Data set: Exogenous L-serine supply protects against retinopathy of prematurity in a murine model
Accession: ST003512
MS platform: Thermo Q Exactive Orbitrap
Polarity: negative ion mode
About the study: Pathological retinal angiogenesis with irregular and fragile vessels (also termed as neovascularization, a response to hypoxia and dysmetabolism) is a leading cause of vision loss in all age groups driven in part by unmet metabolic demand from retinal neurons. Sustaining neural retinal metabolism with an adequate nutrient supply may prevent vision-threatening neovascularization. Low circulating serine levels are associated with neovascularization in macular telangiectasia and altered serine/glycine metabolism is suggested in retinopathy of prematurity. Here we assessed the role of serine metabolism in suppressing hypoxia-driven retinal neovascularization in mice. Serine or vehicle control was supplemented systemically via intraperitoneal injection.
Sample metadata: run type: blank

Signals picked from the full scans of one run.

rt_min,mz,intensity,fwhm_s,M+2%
1.08,134.0538,3.5e4,181,-
1.08,209.0566,1.3e4,26,-
1.08,254.2192,1.2e4,39,-
1.08,226.5642,1.1e4,54,-
1.08,309.1205,9.8e3,9,-
1.10,132.0188,3.0e4,130,-
1.10,84.7981,2.5e4,33,-
1.10,230.0669,2.3e4,25,-
1.10,205.1080,2.2e4,84,-
1.10,222.0736,2.0e4,25,-
1.10,327.1895,1.9e4,27,-
1.10,228.0989,1.9e4,54,-
1.10,105.0318,1.8e4,51,-
1.10,69.9276,1.7e4,11,-
1.10,210.9123,1.6e4,39,-
1.10,575.3738,1.6e4,13,-
1.10,490.2603,1.3e4,9,-
1.10,137.0817,1.1e4,10,-
1.10,906.2548,1.1e4,5,-
1.13,107.0600,1.7e4,63,-
1.13,221.0293,1.2e4,16,-
1.13,162.0850,9.5e3,20,-
1.15,109.0030,1.2e4,10,-
1.17,153.0290,3.5e4,9,-
1.17,231.0985,3.2e4,70,-
1.17,264.0990,3.2e4,60,-
1.17,167.0559,3.2e4,43,-
1.17,206.0668,3.0e4,24,-
1.17,162.0293,2.8e4,29,-
1.17,234.0983,2.7e4,39,-
1.17,101.0343,2.3e4,13,-
1.17,126.0657,2.1e4,16,-
1.17,265.1195,2.1e4,10,-
1.17,129.0314,2.0e4,65,-
1.17,99.0550,2.0e4,98,-
1.17,72.0078,1.9e4,10,-
1.17,296.1252,1.9e4,119,-
1.17,280.0939,1.7e4,33,-
1.17,236.0927,1.7e4,9,-
1.17,153.0766,1.6e4,62,-
1.17,291.1098,1.6e4,38,-
1.17,115.5942,1.6e4,33,-
1.17,203.0752,1.5e4,16,-
1.17,85.0030,1.2e4,13,-
1.17,159.0490,1.1e4,13,-
1.17,163.0497,1.0e4,13,-
1.19,215.1036,2.7e4,103,-
1.19,109.0504,2.5e4,49,-
1.19,163.0690,1.9e4,63,-
1.19,276.0990,1.5e4,47,-
1.19,263.1038,1.5e4,43,-
1.19,221.1029,1.3e4,37,-
1.24,121.0028,1.3e4,33,-
1.24,109.0598,1.2e4,73,-
1.26,119.0429,2.8e4,106,-
1.26,258.1095,1.4e4,71,-
1.26,204.0512,1.4e4,58,-
1.26,83.0431,1.4e4,18,-
1.26,247.0935,1.1e4,9,-
1.28,277.0005,1.3e4,8,-
1.30,171.0297,1.4e4,9,-
1.30,203.0753,1.4e4,14,-
1.30,162.0531,1.3e4,20,-
1.30,205.0909,1.2e4,11,-
1.30,163.1112,1.2e4,32,-
1.32,166.0970,1.8e4,11,-
1.32,135.9435,1.2e4,7,-
1.32,271.0937,1.0e4,8,-
1.35,173.0565,2.0e4,50,-
1.35,239.0673,1.6e4,69,-
1.35,203.1035,1.2e4,27,-
1.37,149.0533,3.2e4,74,-
1.37,174.0405,3.1e4,130,-
1.37,192.0875,2.9e4,93,-
1.37,256.0939,2.2e4,30,-
1.37,195.0872,1.6e4,127,-
1.37,183.0298,1.3e4,12,-
1.37,256.1190,1.2e4,10,-
1.37,97.0506,8.5e3,12,-
1.39,199.0974,2.3e4,73,-
1.39,139.0690,1.6e4,16,-
1.39,134.8634,1.2e4,22,-
1.39,124.0059,1.1e4,30,-
1.39,129.0905,9.4e3,9,-
1.41,257.1143,3.5e4,49,-
1.41,149.0817,3.5e4,81,-
1.41,222.0769,3.5e4,16,-
1.41,131.0428,3.4e4,116,-
1.41,96.0441,2.2e4,86,-
1.41,84.7972,2.0e4,8,-
1.41,110.0709,2.0e4,37,-
1.41,144.0188,1.9e4,36,-
1.41,150.9963,1.7e4,225,-
1.41,235.0724,1.5e4,50,-
1.41,271.1300,1.4e4,16,-
1.41,231.0873,1.4e4,29,-
1.41,280.1303,1.2e4,14,-
1.41,91.0445,1.1e4,24,-
1.43,250.0833,2.2e4,26,-
1.43,244.1190,2.0e4,35,-
1.43,254.1146,2.0e4,114,-
1.43,88.5021,1.9e4,46,-
1.43,226.0913,1.6e4,77,-
1.43,233.9831,1.6e4,24,-
1.43,115.5941,1.5e4,150,-
1.43,183.0504,1.4e4,15,-
1.43,265.1194,1.4e4,53,-
1.43,283.1300,1.2e4,12,-
1.43,257.0780,1.2e4,22,-
1.43,261.1093,1.2e4,19,-
1.46,203.0559,3.0e4,89,-
1.46,227.0672,2.5e4,44,-
1.46,278.1146,2.3e4,95,-
1.46,163.0690,1.8e4,27,-
1.46,313.1740,1.6e4,15,-
1.46,281.1143,1.6e4,74,-
1.46,279.1099,1.6e4,50,-
1.46,906.2488,1.2e4,52,-
1.46,260.9597,8.5e3,7,-
1.48,226.0831,3.5e4,29,-
1.48,176.0926,2.8e4,185,-
1.48,190.0800,2.7e4,23,-
1.48,69.9274,1.6e4,42,-
1.48,100.6956,1.5e4,84,-
1.48,205.0828,1.3e4,10,-
1.48,235.9738,1.0e4,15,-
1.48,132.0826,9.8e3,22,-
1.48,202.0800,9.3e3,7,-
1.51,179.0923,3.4e4,99,-
1.51,151.0690,2.9e4,60,-
1.51,186.0406,2.6e4,82,-
1.51,153.0654,2.0e4,134,-
1.51,284.1252,1.8e4,18,-
1.51,191.0752,1.7e4,184,-
1.51,120.0314,1.6e4,48,-
1.51,238.1084,1.4e4,12,-
1.51,232.1189,1.3e4,39,-
1.51,134.9716,1.0e4,12,-
1.55,201.0960,1.4e4,45,-
1.55,178.0970,1.4e4,11,-
1.55,78.3652,1.2e4,37,-
1.55,115.9382,1.1e4,12,-
1.55,205.8309,9.5e3,17,-
1.57,94.0034,3.4e4,22,-
1.57,97.0030,3.3e4,9,-
1.57,180.0399,1.6e4,22,-
1.57,168.0399,1.4e4,14,-
1.57,194.0556,1.2e4,11,-
1.57,145.0140,1.2e4,20,-
1.60,88.5018,1.8e4,75,-
1.60,210.9123,1.5e4,16,-
1.60,575.4009,1.2e4,9,-
1.60,297.2423,8.7e3,7,-
1.62,94.9623,2.2e4,44,-
1.66,102.0084,1.2e4,14,-
1.71,214.8313,1.7e4,44,-
1.71,83.0376,1.4e4,28,-
1.71,139.0691,1.3e4,12,-
1.71,354.0036,1.3e4,22,-
1.71,276.0990,1.2e4,22,-
1.73,107.0553,3.5e4,43,-
1.73,134.0456,3.5e4,11,-
1.73,188.0814,3.5e4,28,-
1.73,129.0443,3.3e4,24,-
1.73,226.1084,3.0e4,42,-
1.73,219.0873,2.8e4,165,-
1.73,148.0694,2.6e4,20,-
1.73,245.1143,2.4e4,66,-
1.73,124.0582,2.1e4,118,-
1.73,293.1256,1.5e4,35,-
1.73,188.0643,1.5e4,108,-
1.73,256.1190,1.5e4,17,-
1.73,227.0924,1.4e4,22,-
1.73,143.0473,1.4e4,18,-
1.73,186.0850,1.3e4,51,-
1.73,305.1257,1.3e4,7,-
1.73,162.0486,1.3e4,12,-
1.73,162.0531,1.3e4,17,-
1.73,226.0914,1.2e4,31,-
1.73,219.0985,1.0e4,12,-
1.75,78.3959,1.7e4,45,-
1.75,217.0909,1.5e4,96,-
1.75,313.1741,1.3e4,13,-
1.75,327.1892,1.2e4,18,-
1.75,198.0406,1.2e4,33,-
1.75,129.0906,1.2e4,37,-
1.75,280.1304,1.2e4,18,-
1.75,283.1301,1.1e4,12,-
1.77,139.0055,1.4e4,39,-
1.77,210.9123,1.3e4,35,-
1.77,281.1143,1.3e4,26,-
1.79,279.7091,1.3e4,16,-
1.81,266.1147,3.6e4,47,-
1.81,336.8971,2.9e4,105,-
1.81,244.0938,1.6e4,5,-
1.81,217.8343,1.4e4,12,-
1.81,353.2144,1.2e4,8,-
1.81,396.8636,9.4e3,7,-
1.81,309.1518,9.3e3,13,-
1.86,145.0391,1.4e4,12,-
